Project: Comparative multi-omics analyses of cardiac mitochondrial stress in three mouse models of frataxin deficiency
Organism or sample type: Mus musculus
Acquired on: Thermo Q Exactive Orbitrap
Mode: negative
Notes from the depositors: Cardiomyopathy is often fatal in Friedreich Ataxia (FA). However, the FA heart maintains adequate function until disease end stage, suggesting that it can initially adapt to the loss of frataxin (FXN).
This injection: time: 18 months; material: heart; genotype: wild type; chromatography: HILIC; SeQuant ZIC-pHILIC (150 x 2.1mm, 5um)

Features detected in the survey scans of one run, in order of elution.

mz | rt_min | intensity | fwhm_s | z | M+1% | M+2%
175.086 | 10.90 | 1.7e5 | 8 | - | - | -
104.038 | 10.90 | 1.6e5 | 8 | - | - | -
176.056 | 10.90 | 1.5e5 | 16 | - | - | -
330.919 | 10.90 | 1.5e5 | 6 | - | - | -
170.024 | 10.90 | 1.3e5 | 11 | - | - | -
273.101 | 10.90 | 1.2e5 | 16 | - | - | -
162.077 | 10.90 | 1.2e5 | 7 | - | - | -
154.975 | 10.90 | 1.1e5 | 17 | - | - | -
382.033 | 10.90 | 1.0e5 | 10 | - | - | -
421.035 | 10.90 | 8.6e4 | 11 | - | - | -
312.908 | 10.90 | 7.5e4 | 10 | - | - | -
157.062 | 10.90 | 7.4e4 | 10 | - | - | -
104.040 | 10.90 | 7.4e4 | 5 | - | - | -
242.103 | 10.90 | 6.7e4 | 14 | - | - | -
302.055 | 10.90 | 6.3e4 | 25 | - | - | -
384.029 | 10.90 | 5.6e4 | 7 | - | - | -
332.916 | 10.90 | 5.5e4 | 11 | - | - | -
348.087 | 10.90 | 5.1e4 | 8 | - | - | -
275.098 | 10.90 | 4.9e4 | 13 | - | - | -
778.020 | 10.90 | 4.3e4 | 5 | - | - | -
357.141 | 10.90 | 4.2e4 | 11 | - | - | -
330.131 | 10.90 | 3.7e4 | 13 | - | - | -
220.082 | 10.90 | 3.5e4 | 7 | - | - | -
239.004 | 10.90 | 3.2e4 | 6 | - | - | -
161.009 | 10.92 | 2.5e5 | 22 | - | - | -
269.014 | 10.92 | 9.6e4 | 10 | - | - | -
153.019 | 10.92 | 8.1e4 | 54 | - | - | -
561.112 | 10.92 | 8.1e4 | 7 | - | - | -
389.144 | 10.92 | 7.4e4 | 6 | - | - | -
354.022 | 10.92 | 7.1e4 | 7 | - | - | -
190.036 | 10.92 | 6.9e4 | 22 | - | - | -
161.994 | 10.92 | 6.8e4 | 7 | - | - | -
169.834 | 10.92 | 6.2e4 | 17 | - | - | -
837.197 | 10.92 | 5.5e4 | 5 | - | - | -
132.030 | 10.92 | 5.3e4 | 22 | - | - | -
187.098 | 10.92 | 5.2e4 | 28 | - | - | -
214.012 | 10.92 | 4.8e4 | 18 | - | - | -
299.025 | 10.92 | 4.7e4 | 16 | - | - | -
159.030 | 10.92 | 4.7e4 | 39 | - | - | -
216.993 | 10.92 | 4.6e4 | 21 | - | - | -
